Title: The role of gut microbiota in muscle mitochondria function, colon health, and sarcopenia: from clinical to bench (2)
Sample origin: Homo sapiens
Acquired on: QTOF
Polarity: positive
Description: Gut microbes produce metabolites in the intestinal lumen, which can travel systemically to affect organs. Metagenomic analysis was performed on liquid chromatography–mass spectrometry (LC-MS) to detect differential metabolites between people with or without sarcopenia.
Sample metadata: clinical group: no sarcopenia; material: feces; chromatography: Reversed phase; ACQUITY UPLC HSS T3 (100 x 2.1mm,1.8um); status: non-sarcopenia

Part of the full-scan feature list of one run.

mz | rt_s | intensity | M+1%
191.0 | 81 | 3.1e2 | -
179.1 | 81 | 2.8e2 | -
235.1 | 81 | 2.7e2 | -
230.1 | 81 | 1.6e3 | 22
145.1 | 81 | 9.8e2 | -
252.1 | 81 | 7.0e2 | -
105.0 | 81 | 3.8e2 | -
189.1 | 81 | 3.1e2 | -
182.1 | 82 | 7.9e2 | -
141.0 | 82 | 6.7e2 | -
98.1 | 82 | 4.7e2 | -
173.1 | 82 | 3.2e2 | -
71.0 | 83 | 7.6e2 | -
240.1 | 83 | 5.8e2 | -
114.1 | 83 | 5.5e2 | -
188.2 | 83 | 5.0e2 | -
200.1 | 83 | 3.5e2 | -
283.1 | 83 | 3.3e2 | -
71.0 | 83 | 7.0e2 | -
229.1 | 84 | 1.2e3 | -
130.1 | 84 | 2.9e2 | -
234.1 | 84 | 1.1e3 | -
111.0 | 84 | 9.6e2 | -
177.9 | 84 | 5.3e2 | -
158.1 | 84 | 2.9e2 | -
153.1 | 85 | 1.2e3 | -
240.1 | 85 | 5.2e2 | -
125.0 | 85 | 4.8e2 | -
150.1 | 85 | 4.8e2 | -
110.1 | 85 | 3.8e2 | -
289.9 | 85 | 3.3e2 | -
168.0 | 85 | 3.2e2 | -
143.0 | 85 | 7.6e2 | -
84.1 | 85 | 7.1e2 | -
239.1 | 85 | 3.7e2 | -
279.1 | 85 | 3.0e2 | -
128.0 | 85 | 2.6e2 | -
218.2 | 85 | 2.6e2 | -
206.1 | 86 | 3.5e2 | -
301.1 | 86 | 3.3e2 | -
267.1 | 86 | 8.4e2 | -
239.1 | 86 | 5.5e2 | -
189.1 | 86 | 4.9e2 | -
97.0 | 86 | 3.6e2 | -
146.1 | 87 | 5.7e2 | -
126.1 | 87 | 4.0e2 | -
190.1 | 87 | 3.4e2 | -
259.2 | 87 | 3.4e2 | -
275.1 | 87 | 3.0e2 | -
185.1 | 87 | 1.4e3 | -
140.1 | 87 | 1.1e3 | -
84.1 | 87 | 9.5e2 | -
83.0 | 87 | 7.6e2 | -
243.1 | 87 | 6.1e2 | -
256.0 | 87 | 4.6e2 | -
300.1 | 87 | 3.3e2 | -
311.1 | 88 | 7.3e2 | -
82.0 | 88 | 4.6e2 | -
181.0 | 88 | 1.6e3 | -
274.0 | 88 | 1.2e3 | -
162.0 | 88 | 7.9e2 | -
214.0 | 88 | 6.3e2 | -
77.0 | 88 | 4.6e2 | -
205.0 | 88 | 4.1e2 | -
81.1 | 88 | 4.1e2 | -
81.0 | 88 | 3.4e2 | -
359.1 | 88 | 3.2e2 | -
315.0 | 88 | 2.9e2 | -
262.2 | 88 | 2.6e2 | -
188.1 | 89 | 1.3e3 | -
140.1 | 89 | 1.3e3 | -
182.1 | 89 | 7.9e2 | -
199.0 | 89 | 7.8e2 | -
334.0 | 89 | 6.7e2 | -
116.0 | 89 | 3.6e2 | -
297.0 | 89 | 2.8e2 | -
97.1 | 89 | 8.6e2 | -
101.0 | 89 | 7.5e2 | -
173.1 | 89 | 3.9e2 | -
268.1 | 89 | 3.8e2 | -
151.1 | 89 | 2.6e2 | -
168.1 | 90 | 7.5e2 | -
288.1 | 90 | 3.7e2 | -
215.1 | 90 | 2.8e2 | -
78.0 | 90 | 2.8e2 | -
155.1 | 91 | 8.2e2 | -
184.1 | 91 | 9.6e2 | -
126.0 | 91 | 5.6e2 | -
253.1 | 91 | 3.1e2 | -
84.1 | 92 | 5.2e2 | -
248.1 | 92 | 2.8e2 | -
143.0 | 92 | 8.6e2 | -
262.0 | 92 | 6.6e2 | -
194.1 | 92 | 5.9e2 | -
101.0 | 92 | 5.3e2 | -
302.2 | 92 | 4.2e2 | -
247.0 | 92 | 4.2e2 | -
195.1 | 92 | 3.0e2 | -
295.1 | 92 | 2.5e2 | -
183.1 | 93 | 1.5e3 | -
97.1 | 93 | 1.4e3 | -
69.1 | 93 | 5.9e2 | -
273.1 | 93 | 5.2e2 | -
271.1 | 93 | 4.9e2 | -
213.1 | 93 | 4.2e2 | -
146.1 | 93 | 4.1e2 | -
284.0 | 93 | 3.3e2 | -
257.1 | 93 | 2.9e2 | -
143.1 | 93 | 1.2e3 | -
125.1 | 93 | 1.1e3 | -
86.1 | 93 | 7.8e2 | -
161.1 | 93 | 6.0e2 | -
178.0 | 93 | 2.7e2 | -
71.0 | 94 | 9.3e2 | -
267.1 | 94 | 4.8e2 | -
153.0 | 94 | 4.0e2 | -
195.0 | 94 | 2.5e2 | -
184.1 | 94 | 1.5e3 | -
194.1 | 94 | 6.3e2 | -
231.2 | 94 | 4.0e2 | -
76.1 | 94 | 2.7e2 | -
219.1 | 95 | 1.2e3 | -
61.0 | 95 | 2.5e2 | -
190.1 | 95 | 2.5e2 | -
301.1 | 95 | 4.8e2 | -
61.5 | 95 | 3.3e2 | -
184.1 | 96 | 1.4e3 | -
251.1 | 96 | 1.1e3 | -
192.1 | 96 | 6.4e2 | -
158.1 | 96 | 4.9e2 | -
297.1 | 96 | 2.5e2 | -
180.1 | 97 | 1.3e3 | -
172.0 | 97 | 9.2e2 | -
135.0 | 97 | 8.4e2 | -
206.0 | 97 | 4.5e2 | -
146.1 | 97 | 3.6e2 | -
87.9 | 97 | 2.7e2 | -
109.0 | 97 | 2.6e2 | -
180.1 | 97 | 1.2e3 | -
181.0 | 97 | 1.2e3 | -
113.0 | 97 | 6.2e2 | -
91.0 | 97 | 3.7e2 | -
260.1 | 98 | 1.0e3 | -
342.2 | 98 | 5.0e2 | -
129.0 | 98 | 3.9e2 | -
191.0 | 98 | 4.8e2 | -
289.9 | 98 | 4.7e2 | -
170.1 | 98 | 4.5e2 | -
234.1 | 98 | 3.4e2 | -
199.1 | 98 | 2.9e2 | -
83.0 | 99 | 1.3e3 | -
71.0 | 99 | 8.3e2 | -
91.0 | 99 | 7.4e2 | -
211.1 | 99 | 4.9e2 | -
158.0 | 99 | 4.8e2 | -
331.9 | 99 | 4.1e2 | -
133.9 | 99 | 3.4e2 | -
101.0 | 99 | 5.6e2 | -
175.0 | 100 | 8.1e2 | -
53.0 | 100 | 6.4e2 | -
226.1 | 100 | 4.8e2 | -
216.0 | 100 | 3.5e2 | -
178.1 | 100 | 3.3e2 | -
143.0 | 100 | 1.2e3 | -
86.1 | 100 | 1.2e3 | -
91.1 | 100 | 5.8e2 | -
150.1 | 100 | 5.8e2 | -
246.1 | 100 | 5.5e2 | -
191.0 | 100 | 4.1e2 | -
200.0 | 101 | 3.8e2 | -
69.5 | 101 | 4.4e2 | -
109.0 | 101 | 3.5e2 | -
187.1 | 102 | 1.2e3 | -
257.0 | 102 | 1.1e3 | -
162.1 | 102 | 9.8e2 | -
119.0 | 102 | 9.4e2 | -
112.0 | 102 | 5.4e2 | -
182.1 | 102 | 4.6e2 | -
255.1 | 102 | 3.6e2 | -
186.0 | 102 | 3.1e2 | -
153.0 | 103 | 3.7e2 | -
219.1 | 103 | 1.5e3 | -
171.0 | 103 | 7.4e2 | -
196.1 | 103 | 5.5e2 | -
133.0 | 103 | 4.5e2 | -
217.0 | 104 | 1.6e3 | -
288.2 | 104 | 1.1e3 | -
189.1 | 104 | 8.8e2 | -
298.1 | 104 | 8.4e2 | -
166.1 | 104 | 8.4e2 | -
155.0 | 104 | 2.8e2 | -
88.0 | 104 | 2.6e2 | -
295.2 | 104 | 1.2e3 | -
170.0 | 104 | 8.7e2 | -
114.0 | 104 | 8.3e2 | -
275.1 | 104 | 5.4e2 | -
222.1 | 104 | 4.6e2 | -
82.0 | 104 | 3.0e2 | -
239.0 | 104 | 2.6e2 | -
163.0 | 105 | 5.5e2 | -
